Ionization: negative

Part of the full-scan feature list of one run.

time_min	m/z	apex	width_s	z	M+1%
1.36	446.931	7.1e0	5	-	-
1.37	891.186	3.2e1	5	-	-
1.37	116.021	2.9e1	6	-	-
1.37	278.077	1.6e1	6	-	-
1.37	359.626	1.1e1	4	-	-
1.38	1131.025	3.1e1	3	-	-
1.38	868.968	2.7e1	4	-	-
1.38	772.977	2.4e1	10	-	-
1.38	540.905	1.7e1	5	-	-
1.38	454.961	1.3e1	3	-	-
1.39	1114.052	3.0e1	4	-	-
1.39	1423.145	1.9e1	4	-	-
1.39	890.959	1.6e1	3	-	-
1.39	1136.025	1.0e1	3	-	-
1.39	768.995	8.1e0	4	-	-
1.40	226.881	1.7e1	11	-	-
1.40	116.018	2.8e1	9	-	-
1.40	1078.065	2.3e1	5	-	-
1.40	439.982	1.8e1	6	-	-
1.40	892.184	1.4e1	4	-	-
1.40	168.890	1.1e1	8	-	-
1.40	1062.121	7.5e0	5	-	-
1.41	742.053	2.7e1	7	-	-
1.41	227.027	2.3e1	11	-	-
1.41	1101.085	1.5e1	4	-	-
1.41	1079.089	1.4e1	4	-	-
1.42	1421.154	3.4e1	8	1	59
1.42	1133.037	1.8e1	7	-	-
1.42	668.106	1.6e1	3	-	-
1.42	510.924	1.2e1	4	-	-
1.42	1384.177	1.1e1	3	-	-
1.43	689.084	2.8e1	3	-	-
1.43	1056.160	1.6e1	4	-	-
1.43	669.099	1.4e1	3	-	-
1.44	290.992	1.9e1	3	-	-
1.44	230.962	1.7e1	5	-	-
1.44	1692.278	1.2e1	6	-	-
1.44	1082.118	1.0e1	4	-	-
1.45	455.987	3.0e1	3	-	-
1.45	495.936	2.5e1	4	-	-
1.45	459.977	1.6e1	4	-	-
1.45	1153.005	1.2e1	4	-	-
1.45	1115.059	1.1e1	5	-	-
1.45	720.044	3.4e1	9	-	-
1.45	790.004	8.1e0	4	-	-
1.45	517.940	6.1e0	6	-	-
1.46	816.997	2.7e1	4	-	-
1.46	315.003	2.3e1	5	-	-
1.46	540.919	1.3e1	5	-	-
1.46	555.944	1.0e1	4	-	-
1.46	824.993	9.4e0	6	-	-
1.46	893.931	5.1e0	3	-	-
1.47	720.026	2.9e1	4	-	-
1.47	160.010	2.7e1	9	-	-
1.47	740.046	2.2e1	3	-	-
1.47	1384.157	1.7e1	5	-	-
1.47	1690.280	1.6e1	7	-	-
1.47	177.039	1.4e1	4	-	-
1.47	1213.013	1.3e1	5	-	-
1.47	735.055	1.0e1	4	-	-
1.47	242.081	9.2e0	4	-	-
1.47	185.060	8.1e0	2	-	-
1.48	689.074	3.7e1	5	-	-
1.48	179.048	3.6e1	8	-	-
1.48	135.060	9.3e0	7	-	-
1.48	197.057	7.1e0	4	-	-
1.49	354.062	3.3e1	4	-	-
1.49	651.123	2.4e1	5	-	-
1.49	346.041	1.4e1	3	-	-
1.50	354.067	3.1e1	7	-	-
1.50	495.926	1.9e1	5	-	-
1.50	195.977	1.2e1	2	-	-
1.51	458.963	3.3e1	4	-	-
1.51	969.202	2.7e1	4	-	-
1.51	338.066	2.3e1	3	-	-
1.51	819.009	1.1e1	4	-	-
1.52	839.138	2.0e1	6	-	-
1.54	839.151	3.1e1	6	-	-
1.54	111.009	1.7e1	8	-	-
1.54	870.960	1.6e1	4	-	-
1.54	359.764	1.2e1	4	-	-
1.55	620.018	1.8e1	5	-	-
1.55	179.996	1.5e1	2	-	-
1.55	716.035	1.3e1	3	-	-
1.55	356.019	1.1e1	4	-	-
1.55	663.107	9.9e0	6	-	-
1.55	441.998	9.7e0	4	-	-
1.55	103.919	5.1e0	6	-	-
1.56	400.010	2.0e1	5	-	-
1.56	111.012	1.8e1	5	-	-
1.56	152.901	2.5e1	17	-	-
1.57	330.983	1.6e1	5	-	-
1.57	286.825	8.1e0	4	-	-
1.57	1175.034	6.1e0	4	-	-
1.57	836.992	6.1e0	4	-	-
1.58	428.952	3.9e1	3	-	-
1.58	742.046	3.6e1	4	-	-
1.58	540.910	1.8e1	8	-	-
1.58	191.025	1.2e1	2	-	-
1.59	1380.210	1.6e1	3	-	-
1.59	196.887	8.6e0	6	-	-
1.59	475.934	7.8e0	5	-	-
1.60	773.974	2.6e1	5	-	-
1.60	455.988	1.8e1	4	-	-
1.60	1023.134	1.2e1	4	-	-
1.60	893.173	7.1e0	4	-	-
1.61	247.849	2.1e1	5	-	-
1.61	482.913	1.4e1	7	-	-
1.61	840.884	1.1e1	4	-	-
1.62	565.059	3.0e1	3	-	-
1.62	774.969	2.6e1	4	-	-
1.62	452.954	2.4e1	4	-	-
1.62	1102.057	1.8e1	6	-	-
1.62	152.897	3.5e1	5	-	-
1.62	428.003	1.9e1	5	-	-
1.62	921.883	1.1e1	9	-	-
1.62	402.938	1.0e1	4	-	-
1.63	388.049	2.0e1	3	-	-
1.65	608.888	1.7e1	5	-	-
1.65	276.005	1.0e1	6	-	-
1.66	661.069	1.8e1	4	-	-
1.66	820.190	1.2e1	6	-	-
1.66	475.954	1.1e1	3	-	-
1.66	623.006	7.3e0	6	-	-
1.67	762.124	3.5e1	10	-	-
1.67	1527.040	1.4e1	3	-	-
1.67	1167.010	1.1e1	4	-	-
1.67	250.851	1.1e1	7	-	-
1.67	320.953	9.1e0	5	-	-
1.67	168.895	2.2e1	11	-	-
1.67	360.695	9.1e0	5	-	-
1.67	179.891	8.1e0	3	-	-
1.68	775.000	3.5e1	4	-	-
1.68	247.844	2.5e1	7	-	-
1.68	849.938	2.2e1	5	-	-
1.68	260.015	1.8e1	5	-	-
1.68	184.870	1.2e1	6	-	-
1.69	1128.035	3.2e1	5	-	-
1.69	195.978	3.1e1	10	-	-
1.69	797.017	2.7e1	5	-	-
1.69	520.083	2.1e1	5	-	-
1.69	359.233	2.1e1	8	-	-
1.69	330.984	1.8e1	4	-	-
1.69	498.009	1.7e1	4	-	-
1.69	838.974	1.4e1	5	-	-
1.69	163.989	1.0e1	7	-	-
1.69	1141.022	8.1e0	5	-	-
1.69	841.915	5.1e0	5	-	-
1.70	891.167	3.0e1	7	-	-
1.70	606.881	2.6e1	6	-	-
1.70	455.995	2.2e1	3	-	-
1.70	482.928	1.5e1	3	-	-
1.71	241.006	3.4e1	4	-	-
1.71	1152.014	3.1e1	4	-	-
1.71	1101.082	2.2e1	5	-	-
1.71	276.989	1.5e1	5	-	-
1.71	1076.105	1.3e1	4	-	-
1.71	1026.169	9.3e0	2	-	-
1.71	1459.064	9.1e0	3	-	-
1.72	508.911	3.7e1	3	-	-
1.72	1227.024	1.4e1	3	-	-
1.72	210.905	9.1e0	5	-	-
1.73	511.997	3.3e1	9	-	-
1.73	529.970	1.3e1	4	-	-
1.73	1170.214	1.0e1	3	-	-
1.73	115.006	1.0e1	8	-	-
1.73	430.968	7.4e0	5	-	-
1.73	457.949	2.2e1	7	-	-
1.73	493.962	2.0e1	3	-	-
1.73	622.983	9.1e0	4	-	-
1.74	359.771	1.3e1	4	-	-
1.74	546.873	1.2e1	8	-	-
1.75	410.948	3.6e1	5	-	-
1.75	399.994	2.3e1	4	-	-
1.75	913.275	1.5e1	3	-	-
1.75	620.019	1.3e1	4	-	-
1.75	356.019	8.1e0	7	-	-
1.76	152.898	2.6e1	8	-	-
1.76	126.957	9.4e0	3	-	-
1.78	103.922	4.1e0	4	-	-
1.80	612.145	1.6e1	4	-	-
1.82	188.061	1.8e1	6	-	-
1.82	102.058	1.5e1	4	-	-
1.82	102.949	9.2e0	6	-	-
1.82	1178.369	7.1e0	4	-	-
1.83	132.875	6.1e0	4	-	-
1.84	306.080	1.9e1	5	-	-
1.84	390.064	1.4e1	3	-	-
1.84	345.930	8.6e0	4	-	-
1.84	101.019	6.1e0	5	-	-
1.85	116.929	1.0e1	5	-	-
1.85	159.900	4.1e0	5	-	-
1.86	1403.461	1.3e1	3	-	-
1.86	936.284	1.2e1	4	-	-
1.86	132.866	4.1e0	6	-	-
1.87	363.035	8.1e0	4	-	-
1.88	310.116	6.1e0	3	-	-
1.89	309.119	3.3e1	3	-	-
1.89	272.094	1.0e1	5	-	-
1.89	615.132	6.1e0	5	-	-
